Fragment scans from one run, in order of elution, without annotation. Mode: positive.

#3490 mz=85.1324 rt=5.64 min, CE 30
TOP (70-100%): 68.130
HIGH (30-70%): 66.116	85.132

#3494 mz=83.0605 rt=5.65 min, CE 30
TOP (70-100%): 83.061
LOW (0-10%): 56.050

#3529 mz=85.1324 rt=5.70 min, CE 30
TOP (70-100%): 61.956	74.101	74.992

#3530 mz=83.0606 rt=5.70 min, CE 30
TOP (70-100%): 83.061
LOW (0-10%): 56.050

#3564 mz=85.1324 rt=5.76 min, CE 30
TOP (70-100%): 68.130
HIGH (30-70%): 66.116	85.132

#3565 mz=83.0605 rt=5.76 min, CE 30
TOP (70-100%): 83.061
LOW (0-10%): 56.050

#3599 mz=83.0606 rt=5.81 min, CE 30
TOP (70-100%): 83.061
LOW (0-10%): 56.050

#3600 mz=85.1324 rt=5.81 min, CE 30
TOP (70-100%): 68.130
HIGH (30-70%): 66.116	85.132

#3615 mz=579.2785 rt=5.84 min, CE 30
TOP (70-100%): 464.284
HIGH (30-70%): 126.022
MID (10-30%): 201.164	339.271
LOW (0-10%): 85.065	95.086	135.117	149.133	161.133	175.148	208.065	215.180	288.127	321.259	482.296

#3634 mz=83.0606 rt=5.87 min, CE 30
TOP (70-100%): 83.061
LOW (0-10%): 56.050

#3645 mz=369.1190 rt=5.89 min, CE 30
TOP (70-100%): 177.055
MID (10-30%): 145.029

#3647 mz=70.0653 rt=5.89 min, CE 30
TOP (70-100%): 70.065
LOW (0-10%): 68.050

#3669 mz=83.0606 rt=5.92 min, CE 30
TOP (70-100%): 83.061
LOW (0-10%): 56.050

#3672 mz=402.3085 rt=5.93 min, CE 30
TOP (70-100%): 59.061
LOW (0-10%): 86.097	199.181	227.176

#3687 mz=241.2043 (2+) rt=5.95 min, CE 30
TOP (70-100%): 58.066
HIGH (30-70%): 241.204	342.265
MID (10-30%): 81.070	123.117
LOW (0-10%): 67.055	84.081	95.086	140.144	343.268	464.376

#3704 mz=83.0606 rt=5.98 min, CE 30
TOP (70-100%): 83.061
LOW (0-10%): 56.050

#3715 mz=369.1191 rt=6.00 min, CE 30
TOP (70-100%): 177.055
MID (10-30%): 145.029
LOW (0-10%): 86.097

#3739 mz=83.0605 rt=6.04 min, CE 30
TOP (70-100%): 83.061
LOW (0-10%): 56.050

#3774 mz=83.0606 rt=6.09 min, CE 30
TOP (70-100%): 83.061
LOW (0-10%): 56.050

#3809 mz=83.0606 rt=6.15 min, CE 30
TOP (70-100%): 83.061
LOW (0-10%): 56.050

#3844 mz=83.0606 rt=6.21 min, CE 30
TOP (70-100%): 83.061
LOW (0-10%): 56.050

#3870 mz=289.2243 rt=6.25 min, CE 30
TOP (70-100%): 86.097
HIGH (30-70%): 245.187
MID (10-30%): 127.050
LOW (0-10%): 217.097

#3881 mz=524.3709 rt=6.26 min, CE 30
TOP (70-100%): 59.061

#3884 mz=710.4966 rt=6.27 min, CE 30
TOP (70-100%): 86.097	245.187
LOW (0-10%): 69.070	132.102	199.181	412.286	430.296

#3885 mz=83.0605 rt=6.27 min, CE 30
TOP (70-100%): 83.061
LOW (0-10%): 56.050

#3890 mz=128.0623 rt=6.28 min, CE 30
TOP (70-100%): 128.062
LOW (0-10%): 84.977

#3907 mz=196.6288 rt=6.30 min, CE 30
TOP (70-100%): 81.070	84.045	95.086
HIGH (30-70%): 155.086

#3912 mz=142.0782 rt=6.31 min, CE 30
TOP (70-100%): 142.078
MID (10-30%): 86.097	96.053

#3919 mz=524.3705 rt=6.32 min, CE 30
TOP (70-100%): 59.061

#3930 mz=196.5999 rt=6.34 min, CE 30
TOP (70-100%): 81.070	84.045	95.086

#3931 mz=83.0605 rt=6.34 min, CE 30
TOP (70-100%): 83.061
LOW (0-10%): 56.050

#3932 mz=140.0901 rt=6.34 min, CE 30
TOP (70-100%): 140.090
LOW (0-10%): 96.045	97.084	113.079

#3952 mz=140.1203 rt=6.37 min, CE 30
TOP (70-100%): 97.084
HIGH (30-70%): 113.079
MID (10-30%): 140.117
LOW (0-10%): 95.068

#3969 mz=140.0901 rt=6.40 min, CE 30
TOP (70-100%): 140.090
LOW (0-10%): 97.084	113.079

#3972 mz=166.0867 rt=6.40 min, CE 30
TOP (70-100%): 166.087
LOW (0-10%): 151.063

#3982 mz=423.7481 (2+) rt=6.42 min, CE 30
TOP (70-100%): 120.081
HIGH (30-70%): 86.097	233.166
MID (10-30%): 110.072	132.102	195.089	251.151	586.335
LOW (0-10%): 121.084	166.061	223.156	234.124	261.160	308.173	324.146	342.158	344.204	364.234	455.241	473.250	568.329	715.395

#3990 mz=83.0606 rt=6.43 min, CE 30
TOP (70-100%): 83.061
LOW (0-10%): 56.050

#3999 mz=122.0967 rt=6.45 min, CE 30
TOP (70-100%): 122.097
LOW (0-10%): 79.054

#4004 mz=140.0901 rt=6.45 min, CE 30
TOP (70-100%): 140.090
LOW (0-10%): 96.044	97.084	113.079

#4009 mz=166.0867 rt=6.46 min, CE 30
TOP (70-100%): 166.087
LOW (0-10%): 151.063

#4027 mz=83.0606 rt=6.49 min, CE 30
TOP (70-100%): 83.061
LOW (0-10%): 56.050

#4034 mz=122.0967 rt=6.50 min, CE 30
TOP (70-100%): 122.097
LOW (0-10%): 79.055

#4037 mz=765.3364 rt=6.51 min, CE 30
TOP (70-100%): 464.219	589.304
HIGH (30-70%): 297.124
MID (10-30%): 765.336
LOW (0-10%): 640.251

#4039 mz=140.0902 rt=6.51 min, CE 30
TOP (70-100%): 140.090
LOW (0-10%): 96.045	97.084	113.079

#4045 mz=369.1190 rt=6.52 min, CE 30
TOP (70-100%): 177.055
MID (10-30%): 145.029

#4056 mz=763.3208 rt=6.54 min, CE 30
TOP (70-100%): 462.203	587.288
HIGH (30-70%): 463.211
MID (10-30%): 344.177	346.192	390.182	404.198	419.221	464.219	763.320
LOW (0-10%): 297.125	299.139	331.169	360.207	403.190	418.213	445.199	638.237	639.245

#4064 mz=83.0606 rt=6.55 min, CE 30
TOP (70-100%): 83.061
LOW (0-10%): 56.050

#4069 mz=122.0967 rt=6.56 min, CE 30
TOP (70-100%): 122.097
LOW (0-10%): 79.054

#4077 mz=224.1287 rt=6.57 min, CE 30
TOP (70-100%): 224.129
LOW (0-10%): 56.030	56.033	134.097	177.957	200.972

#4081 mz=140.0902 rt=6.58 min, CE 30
TOP (70-100%): 140.090
LOW (0-10%): 96.045	97.084	113.079	122.060

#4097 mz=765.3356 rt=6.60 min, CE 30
TOP (70-100%): 464.219	589.304
HIGH (30-70%): 465.227
MID (10-30%): 346.193	348.208	392.198	406.213	421.237	640.251	641.258	765.335
LOW (0-10%): 299.140	301.154	333.185	404.196	405.205	447.216	466.234

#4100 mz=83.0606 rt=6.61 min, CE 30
TOP (70-100%): 83.061
LOW (0-10%): 56.050

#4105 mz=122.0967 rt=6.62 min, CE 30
TOP (70-100%): 122.097
LOW (0-10%): 79.054

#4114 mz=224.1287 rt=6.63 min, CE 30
TOP (70-100%): 224.129
LOW (0-10%): 56.030	56.033	134.097	197.249	200.972

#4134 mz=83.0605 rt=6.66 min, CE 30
TOP (70-100%): 83.061
LOW (0-10%): 56.050

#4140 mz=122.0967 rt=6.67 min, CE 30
TOP (70-100%): 122.097
LOW (0-10%): 79.054

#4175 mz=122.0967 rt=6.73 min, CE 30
TOP (70-100%): 122.097
LOW (0-10%): 79.055

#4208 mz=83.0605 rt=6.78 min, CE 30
TOP (70-100%): 83.061
LOW (0-10%): 56.050

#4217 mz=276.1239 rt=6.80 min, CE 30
TOP (70-100%): 276.124
LOW (0-10%): 69.028	69.032	98.097

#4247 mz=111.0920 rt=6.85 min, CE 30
TOP (70-100%): 111.092
MID (10-30%): 70.065

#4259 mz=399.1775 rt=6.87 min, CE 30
TOP (70-100%): 162.055

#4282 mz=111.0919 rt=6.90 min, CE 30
TOP (70-100%): 111.092
MID (10-30%): 70.065

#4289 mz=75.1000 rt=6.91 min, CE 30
TOP (70-100%): 75.100

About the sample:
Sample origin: Homo sapiens
Mass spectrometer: Thermo Q Exactive Plus Orbitrap
Study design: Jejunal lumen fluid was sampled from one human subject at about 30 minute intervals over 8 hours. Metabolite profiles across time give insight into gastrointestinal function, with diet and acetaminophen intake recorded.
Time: time point 11
Material: jejunum lumen supernatant
Method: HILIC, positive mode
Sample: factor: Time point 11
Title: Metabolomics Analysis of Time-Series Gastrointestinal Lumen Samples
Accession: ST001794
